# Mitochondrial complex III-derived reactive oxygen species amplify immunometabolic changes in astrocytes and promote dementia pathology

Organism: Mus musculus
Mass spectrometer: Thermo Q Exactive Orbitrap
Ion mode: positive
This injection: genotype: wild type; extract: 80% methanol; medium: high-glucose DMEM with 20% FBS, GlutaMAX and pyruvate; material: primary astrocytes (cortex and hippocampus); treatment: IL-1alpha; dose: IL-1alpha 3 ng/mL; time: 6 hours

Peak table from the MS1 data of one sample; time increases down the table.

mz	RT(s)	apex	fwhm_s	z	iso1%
542.321	135	6.4e4	20	-	-
340.320	135	5.6e4	23	-	-
462.302	135	4.9e4	21	-	-
491.360	135	4.7e4	24	-	-
142.086	135	3.6e4	11	-	-
193.143	136	3.2e5	9	-	-
170.128	136	1.0e5	37	-	-
210.170	136	8.0e4	7	-	-
496.376	136	6.6e4	17	-	-
580.407	136	4.5e4	14	-	-
360.361	136	4.2e4	7	-	-
394.294	137	2.9e5	20	1	35
480.308	137	2.2e5	25	-	-
369.078	137	1.4e5	12	1	29
218.128	137	9.4e4	12	-	-
128.107	137	8.4e4	126	-	-
203.139	137	7.6e4	11	-	-
384.310	137	6.9e4	16	-	-
496.308	137	6.0e4	19	-	-
443.355	137	5.5e4	21	-	-
444.368	137	5.5e4	20	-	-
223.154	137	4.2e4	6	-	-
135.101	137	4.2e4	7	-	-
193.002	137	4.1e4	56	-	-
158.117	137	3.7e4	9	-	-
156.138	137	3.6e4	23	-	-
128.143	137	3.1e4	61	-	-
464.313	139	2.0e5	23	-	-
230.247	139	1.5e5	19	-	-
371.298	139	9.7e4	17	-	-
516.305	139	7.8e4	20	-	-
496.301	139	7.2e4	22	-	-
452.312	139	6.3e4	22	-	-
464.336	139	5.9e4	21	-	-
798.538	139	4.5e4	12	-	-
358.294	139	3.7e4	21	-	-
136.021	139	3.6e4	269	-	-
280.263	139	3.5e4	19	-	-
550.628	139	3.1e4	6	-	-
298.273	140	1.0e5	26	-	-
